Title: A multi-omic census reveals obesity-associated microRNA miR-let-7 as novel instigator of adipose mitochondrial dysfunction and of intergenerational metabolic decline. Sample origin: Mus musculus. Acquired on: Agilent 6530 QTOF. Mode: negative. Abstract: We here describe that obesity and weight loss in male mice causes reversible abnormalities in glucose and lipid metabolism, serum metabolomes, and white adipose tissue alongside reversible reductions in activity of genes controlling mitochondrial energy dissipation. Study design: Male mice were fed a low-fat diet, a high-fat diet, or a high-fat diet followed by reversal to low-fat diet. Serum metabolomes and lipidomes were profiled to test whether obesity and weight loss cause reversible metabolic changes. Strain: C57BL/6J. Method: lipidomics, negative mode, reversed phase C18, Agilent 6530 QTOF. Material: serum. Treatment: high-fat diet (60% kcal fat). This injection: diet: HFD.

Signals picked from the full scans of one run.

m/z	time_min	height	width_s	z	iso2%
59.080	6.25	3.4e3	5	-	-
878.629	6.25	2.4e3	10	1	-
579.406	6.25	2.1e3	5	-	-
1034.645	6.25	1.8e3	8	1	-
851.569	6.25	1.7e3	6	-	-
151.002	6.25	1.7e3	113	-	-
365.036	6.25	1.1e3	14	-	-
375.182	6.26	2.5e3	31	-	-
212.103	6.26	1.2e3	6	-	-
197.053	6.27	2.1e3	51	-	-
953.644	6.27	1.6e3	8	-	-
1174.632	6.27	1.2e3	12	1	-
800.625	6.27	2.8e3	7	-	-
880.638	6.27	1.7e3	8	-	-
913.659	6.27	1.4e3	6	-	-
1033.674	6.27	1.2e3	9	-	-
1250.620	6.27	1.1e3	10	-	-
121.035	6.28	2.0e3	142	-	-
914.640	6.28	1.6e3	5	-	-
920.637	6.28	1.1e3	9	-	-
836.624	6.29	2.6e3	6	1	29
269.249	6.29	2.0e3	32	-	-
300.014	6.30	1.5e3	45	-	-
801.629	6.30	1.4e3	7	1	-
875.658	6.30	1.4e3	6	-	-
792.594	6.31	3.5e3	4	1	-
824.650	6.31	2.4e3	6	-	-
241.220	6.31	1.7e3	35	-	-
284.271	6.31	1.5e3	62	-	-
786.647	6.32	2.7e3	7	1	-
227.204	6.32	1.9e3	38	-	-
463.378	6.32	1.8e3	19	-	-
422.135	6.32	2.0e3	15	-	-
101.007	6.32	1.7e3	5	-	-
288.020	6.32	1.7e3	7	-	-
335.038	6.32	1.6e3	45	-	-
283.041	6.32	1.6e3	6	-	-
936.629	6.32	1.2e3	7	-	-
401.145	6.32	1.2e3	14	-	-
430.159	6.32	1.2e3	26	-	-
247.174	6.32	1.1e3	6	-	-
382.380	6.33	2.2e3	19	-	-
825.655	6.33	1.4e3	6	-	-
359.000	6.33	1.2e3	16	-	-
890.558	6.34	1.1e3	6	-	-
808.549	6.35	3.5e3	6	1	-
481.428	6.35	2.2e3	14	1	-
793.573	6.35	1.8e3	6	-	-
939.668	6.35	1.8e3	9	-	-
859.669	6.35	1.3e3	2	-	-
1021.665	6.35	1.2e3	8	1	-
1085.721	6.36	3.1e3	6	1	34
900.651	6.37	1.5e3	3	1	-
219.007	6.37	1.3e3	3	-	-
221.010	6.37	1.2e3	11	-	-
1020.555	6.37	2.8e3	7	1	-
826.559	6.37	2.7e3	4	-	-
826.634	6.37	2.0e3	4	-	-
353.212	6.37	1.5e3	60	-	-
1115.671	6.37	1.3e3	6	1	60
1102.560	6.37	1.3e3	6	1	-
864.593	6.37	1.2e3	4	-	-
997.557	6.38	2.0e3	6	-	-
886.548	6.38	2.0e3	7	1	-
321.004	6.38	1.2e3	14	-	-
915.571	6.39	2.4e3	5	-	-
819.612	6.39	1.6e3	7	-	-
990.545	6.39	1.5e3	6	1	-
862.594	6.39	1.4e3	4	-	-
305.219	6.40	2.9e3	78	-	-
1092.661	6.40	1.3e3	6	-	-
996.555	6.41	3.1e3	6	-	-
1078.555	6.41	1.4e3	6	1	-
974.571	6.41	1.4e3	6	1	-
812.656	6.41	1.3e3	11	-	-
910.534	6.42	1.4e3	6	-	-
783.641	6.42	1.3e3	7	-	-
884.641	6.42	1.6e3	12	-	-
893.596	6.42	1.2e3	7	-	-
284.269	6.43	1.7e3	6	-	-
852.635	6.43	1.6e3	8	1	-
656.583	6.43	1.5e3	6	-	-
1104.576	6.43	1.3e3	9	-	-
940.582	6.44	3.4e3	8	1	27
545.458	6.44	2.8e3	7	1	-
291.202	6.44	2.7e3	22	-	-
277.190	6.44	2.5e3	9	-	-
179.063	6.44	1.3e3	3	-	-
134.049	6.44	1.2e3	6	-	-
223.144	6.45	1.8e3	10	-	-
875.645	6.45	1.7e3	12	-	-
353.208	6.45	1.5e3	6	-	-
421.159	6.45	1.5e3	16	-	-
610.544	6.45	1.2e3	7	-	-
1022.573	6.46	2.9e3	8	1	26
564.536	6.46	2.6e3	7	1	-
1118.660	6.46	1.6e3	12	1	-
627.552	6.46	1.6e3	6	-	-
1037.648	6.46	1.4e3	14	-	-
600.514	6.47	3.5e3	6	1	44
654.571	6.47	2.0e3	7	1	-
864.569	6.47	1.3e3	8	-	-
1093.683	6.47	1.2e3	19	1	-
888.564	6.47	1.1e3	7	-	-
1016.554	6.47	1.1e3	8	-	-
311.175	6.47	1.1e3	12	-	-
955.646	6.47	3.2e3	11	-	-
277.188	6.47	2.7e3	90	-	-
253.033	6.47	1.2e3	5	-	-
998.567	6.48	2.8e3	7	1	-
1036.643	6.48	2.6e3	12	-	-
678.531	6.48	2.3e3	6	1	-
860.606	6.48	1.9e3	2	-	-
217.126	6.48	1.9e3	8	-	-
800.566	6.48	1.8e3	7	1	-
1080.570	6.48	1.6e3	6	1	-
376.104	6.48	1.5e3	12	-	-
297.086	6.48	1.3e3	14	-	-
992.557	6.48	1.3e3	6	1	-
283.042	6.49	1.7e3	4	-	-
801.562	6.49	1.3e3	4	-	-
858.664	6.50	3.4e3	14	-	-
869.627	6.50	2.2e3	3	-	-
101.004	6.50	1.6e3	3	-	-
319.233	6.50	1.3e3	16	-	-
668.593	6.50	1.1e3	9	-	-
956.662	6.51	1.9e3	7	-	-
794.572	6.51	1.8e3	7	-	-
288.018	6.51	1.6e3	6	-	-
174.004	6.51	1.4e3	5	-	-
818.621	6.51	2.7e3	6	1	-
667.598	6.51	1.7e3	11	-	-
499.172	6.51	1.5e3	3	-	-
622.480	6.52	2.9e3	9	1	-
563.465	6.52	1.8e3	4	-	-
878.649	6.52	1.7e3	7	1	-
225.017	6.53	1.5e3	5	-	-
755.591	6.53	1.5e3	8	-	-
1060.644	6.53	1.4e3	8	1	-
563.469	6.53	1.3e3	5	-	-
1002.642	6.53	1.3e3	7	-	-
756.630	6.53	1.1e3	6	-	-
826.642	6.54	1.6e3	10	-	-
957.668	6.54	1.6e3	9	-	-
195.087	6.54	1.5e3	24	-	-
795.579	6.54	1.4e3	10	-	-
978.642	6.55	3.5e3	6	1	-
862.639	6.55	1.9e3	7	1	-
340.129	6.55	1.5e3	56	-	-
770.571	6.55	1.5e3	7	-	-
241.220	6.55	1.5e3	19	-	-
499.177	6.56	1.4e3	2	-	-
297.244	6.56	1.1e3	3	-	-
400.149	6.56	2.9e3	52	-	-
899.652	6.56	2.6e3	10	1	-
1167.668	6.56	1.9e3	8	1	-
179.060	6.56	1.8e3	30	-	-
375.000	6.56	1.5e3	4	-	-
903.642	6.56	1.2e3	8	1	-
821.629	6.58	2.7e3	9	1	51
1085.667	6.58	2.4e3	8	1	-
1173.686	6.58	2.0e3	8	1	-
1003.662	6.59	3.3e3	7	1	26
869.652	6.59	2.0e3	4	-	-
171.100	6.59	1.6e3	6	-	-
155.008	6.60	1.8e3	4	-	-
581.430	6.60	1.8e3	6	-	-
157.087	6.60	1.3e3	11	-	-
948.675	6.61	3.6e3	6	1	-
875.686	6.61	1.5e3	7	-	-
628.538	6.61	1.3e3	5	-	-
1092.687	6.61	2.4e3	8	-	-
832.647	6.61	2.1e3	11	1	-
888.668	6.61	1.5e3	5	-	-
852.649	6.61	1.4e3	8	1	-
202.035	6.61	1.1e3	7	-	-
359.003	6.61	1.1e3	7	-	-
844.620	6.62	3.2e3	13	-	-
283.037	6.62	1.9e3	27	-	-
421.157	6.62	1.2e3	3	-	-
723.524	6.63	2.0e3	6	1	-
930.667	6.63	1.9e3	6	-	-
374.996	6.63	1.8e3	5	-	-
288.017	6.63	1.7e3	5	-	-
926.666	6.63	1.3e3	9	-	-
203.034	6.63	1.1e3	5	-	-
531.446	6.63	1.1e3	9	-	-
859.670	6.64	2.0e3	13	-	-
797.654	6.65	3.2e3	8	-	-
859.657	6.65	1.8e3	8	-	-
227.205	6.65	1.7e3	11	-	-
700.534	6.65	1.5e3	5	-	-
221.006	6.65	1.2e3	7	-	-
719.532	6.65	1.2e3	6	1	-
836.636	6.66	3.4e3	8	1	61
890.690	6.66	3.2e3	7	1	-
1117.697	6.66	3.0e3	8	1	36
804.615	6.66	2.6e3	8	1	-
489.282	6.66	2.5e3	73	-	-
1029.681	6.66	2.3e3	8	1	29
269.093	6.66	2.0e3	25	-	-
743.535	6.66	1.9e3	7	-	-
171.102	6.66	1.6e3	4	-	-
1193.686	6.66	1.6e3	8	-	-
699.523	6.67	2.6e3	8	-	-
155.005	6.67	2.4e3	17	-	-
1111.682	6.67	1.8e3	8	1	-
101.004	6.67	1.6e3	7	-	-
873.017	6.67	1.3e3	11	-	-
234.977	6.67	1.3e3	13	-	-
421.165	6.67	1.2e3	3	-	-
1281.702	6.67	1.1e3	9	1	-
1199.702	6.68	1.7e3	9	1	-
818.591	6.68	1.6e3	9	1	42
475.214	6.69	1.6e3	58	-	-
755.582	6.69	1.5e3	9	-	-
931.669	6.69	1.2e3	12	-	-
856.663	6.70	1.3e3	2	-	-
704.555	6.71	1.7e3	13	-	-
590.552	6.71	1.6e3	5	-	-
212.104	6.71	1.2e3	27	-	-
202.032	6.71	1.1e3	5	-	-
908.660	6.71	2.8e3	7	1	-
269.246	6.71	1.5e3	3	-	-
888.684	6.71	1.3e3	3	-	-
940.670	6.72	3.4e3	7	-	-
916.700	6.72	1.9e3	6	1	-
680.564	6.72	1.3e3	8	-	-
889.676	6.72	1.3e3	14	-	-
227.203	6.72	1.2e3	3	-	-
774.553	6.72	1.2e3	5	-	-
968.701	6.73	2.8e3	6	1	45
155.033	6.73	1.2e3	7	-	-
862.657	6.74	3.2e3	7	1	65
291.203	6.74	2.4e3	143	-	-
936.675	6.74	1.7e3	7	1	-
810.569	6.74	1.4e3	7	1	-
886.696	6.75	3.2e3	6	1	-
341.114	6.75	2.5e3	42	-	-
422.136	6.75	2.4e3	29	-	-
868.619	6.75	2.2e3	13	-	-
423.148	6.75	1.4e3	5	-	-
223.184	6.75	1.1e3	4	-	-
656.584	6.75	1.5e3	10	1	-
401.142	6.76	1.8e3	16	-	-
764.558	6.76	1.5e3	7	1	-
430.158	6.76	1.3e3	14	-	-
944.665	6.76	1.2e3	12	-	-
646.556	6.77	3.4e3	6	1	43
700.601	6.77	2.1e3	7	1	34
816.591	6.77	1.3e3	8	-	-
790.575	6.77	1.3e3	8	-	-
195.091	6.77	1.2e3	4	-	-
673.577	6.78	1.7e3	7	1	-
912.666	6.78	1.3e3	15	-	-
824.661	6.79	2.6e3	7	1	-
449.008	6.79	1.1e3	7	-	-
666.604	6.80	2.1e3	11	-	-
403.008	6.80	1.2e3	34	-	-
280.983	6.80	1.1e3	21	-	-
421.160	6.80	2.6e3	66	-	-
233.033	6.80	1.4e3	13	-	-
812.581	6.81	3.2e3	7	1	-
766.574	6.81	1.8e3	7	1	-
195.083	6.81	1.8e3	5	-	-
956.667	6.81	1.8e3	9	-	-
640.585	6.81	1.5e3	13	-	-
876.663	6.81	1.4e3	18	-	-
894.596	6.81	1.3e3	3	1	-
321.006	6.81	1.2e3	19	-	-
976.586	6.81	1.2e3	7	-	-
155.029	6.81	1.1e3	2	-	-
376.105	6.82	2.0e3	14	-	-
499.174	6.82	1.9e3	19	-	-
219.011	6.82	1.4e3	18	-	-
529.466	6.82	1.3e3	3	-	-
676.588	6.83	3.6e3	6	1	25
197.053	6.83	2.2e3	61	-	-
614.529	6.83	1.4e3	7	1	-
423.144	6.83	1.4e3	9	-	-
134.050	6.83	1.3e3	59	-	-
297.087	6.83	1.2e3	23	-	-
300.016	6.83	1.2e3	5	-	-
382.014	6.83	1.2e3	9	-	-
113.074	6.84	2.9e3	7	-	-
101.007	6.84	2.1e3	11	-	-
225.011	6.84	1.7e3	4	-	-
353.209	6.84	1.5e3	18	-	-
652.555	6.84	1.3e3	6	1	50
362.985	6.84	1.2e3	27	-	-
875.662	6.85	3.3e3	9	-	-
359.000	6.85	1.7e3	31	-	-
477.390	6.85	1.5e3	3	-	-
203.032	6.85	1.4e3	10	-	-
340.128	6.85	1.4e3	8	-	-
623.573	6.86	2.1e3	9	-	-
454.125	6.86	1.2e3	5	-	-
449.003	6.86	1.2e3	6	-	-
221.006	6.86	1.2e3	10	-	-
695.538	6.87	3.0e3	8	-	-
276.996	6.87	2.8e3	44	-	-
253.038	6.87	1.2e3	3	-	-
174.006	6.88	1.4e3	13	-	-
311.171	6.88	1.2e3	24	-	-
417.040	6.88	1.1e3	55	-	-
696.609	6.89	3.6e3	7	1	-
750.583	6.89	1.7e3	8	-	-
636.594	6.90	1.7e3	7	1	-
367.360	6.90	1.6e3	22	-	-
624.571	6.90	1.2e3	11	-	-
816.576	6.90	1.2e3	15	-	-
447.037	6.90	1.2e3	50	-	-
283.040	6.91	2.0e3	14	-	-
197.055	6.91	1.7e3	6	-	-
138.024	6.91	1.5e3	58	-	-
227.204	6.91	1.3e3	51	-	-
288.014	6.92	1.6e3	6	-	-
155.007	6.94	1.8e3	11	-	-
941.690	6.95	3.3e3	9	-	-
580.399	6.95	2.7e3	15	-	-
905.696	6.95	1.6e3	7	-	-
664.586	6.95	1.4e3	7	1	-
1076.838	6.95	1.2e3	8	1	-
947.659	6.95	1.2e3	3	-	-
858.663	6.95	3.1e3	9	-	-
863.605	6.95	1.4e3	7	-	-
856.662	6.95	1.3e3	5	1	-
946.658	6.96	2.4e3	8	1	-
1566.300	6.96	2.3e3	5	1	44
940.653	6.96	2.2e3	7	-	-
897.884	6.96	1.7e3	6	-	-
1023.698	6.96	1.4e3	8	-	-
221.004	6.96	1.2e3	3	-	-
233.030	6.96	1.1e3	2	-	-
772.588	6.96	1.1e3	8	1	-
900.650	6.97	2.8e3	5	1	-
841.635	6.97	2.8e3	7	-	-
906.669	6.97	1.8e3	7	1	-
956.701	6.97	1.7e3	10	1	38
581.397	6.97	1.4e3	16	-	-
885.682	6.97	1.1e3	8	1	-
1173.760	6.98	3.2e3	6	1	-
1006.678	6.98	2.5e3	7	1	31
851.658	6.98	1.2e3	8	-	-
875.689	6.99	2.4e3	5	-	-
914.612	6.99	1.2e3	4	1	-
882.661	7.00	3.0e3	10	1	-
225.019	7.00	1.4e3	12	-	-
852.657	7.00	1.3e3	7	-	-
957.708	7.00	1.1e3	4	-	-
850.654	7.00	2.0e3	9	-	-
233.034	7.00	1.6e3	35	-	-
867.653	7.00	1.5e3	8	-	-
873.025	7.01	1.2e3	26	-	-
223.186	7.01	1.1e3	4	-	-
754.576	7.02	3.4e3	7	1	-
884.664	7.02	1.8e3	9	-	-
816.680	7.02	1.7e3	9	-	-
861.680	7.02	1.5e3	6	-	-
869.006	7.02	1.4e3	6	-	-
936.673	7.03	1.3e3	8	-	-
884.579	7.04	3.0e3	6	1	-
848.654	7.04	2.0e3	18	1	-
854.671	7.04	3.5e3	7	1	-
890.669	7.04	2.8e3	7	1	-
219.010	7.04	1.3e3	7	-	-
812.665	7.05	2.0e3	8	1	-
725.542	7.05	1.5e3	5	1	-
722.548	7.06	1.7e3	4	-	-
653.493	7.07	1.7e3	6	-	-
1024.584	7.07	1.3e3	6	-	-
714.622	7.07	1.1e3	11	-	-
309.179	7.08	2.5e3	111	-	-
337.234	7.08	1.6e3	44	-	-
678.544	7.08	1.4e3	5	-	-
613.004	7.08	1.1e3	11	-	-
677.528	7.09	2.2e3	7	-	-
702.588	7.09	1.9e3	7	-	-
223.145	7.09	1.7e3	8	-	-
269.093	7.09	1.7e3	13	-	-
717.592	7.09	1.4e3	13	1	-
681.621	7.09	3.1e3	10	-	-
701.538	7.09	2.6e3	7	-	-
160.978	7.09	1.4e3	34	-	-
838.594	7.10	2.5e3	7	1	-
880.665	7.10	1.9e3	7	1	-
325.187	7.10	1.3e3	27	-	-
738.590	7.11	2.0e3	7	1	-
662.604	7.11	1.9e3	6	-	-
722.626	7.12	2.7e3	7	-	-
716.598	7.12	1.8e3	10	-	-
776.604	7.12	1.6e3	8	1	-
768.598	7.12	1.5e3	12	1	-
624.594	7.13	2.6e3	8	-	-
794.614	7.13	1.8e3	13	1	-
359.004	7.13	1.4e3	11	-	-
159.081	7.13	1.3e3	4	-	-
1050.602	7.13	1.2e3	6	-	-
958.682	7.13	1.1e3	7	-	-
828.615	7.14	1.7e3	3	-	-
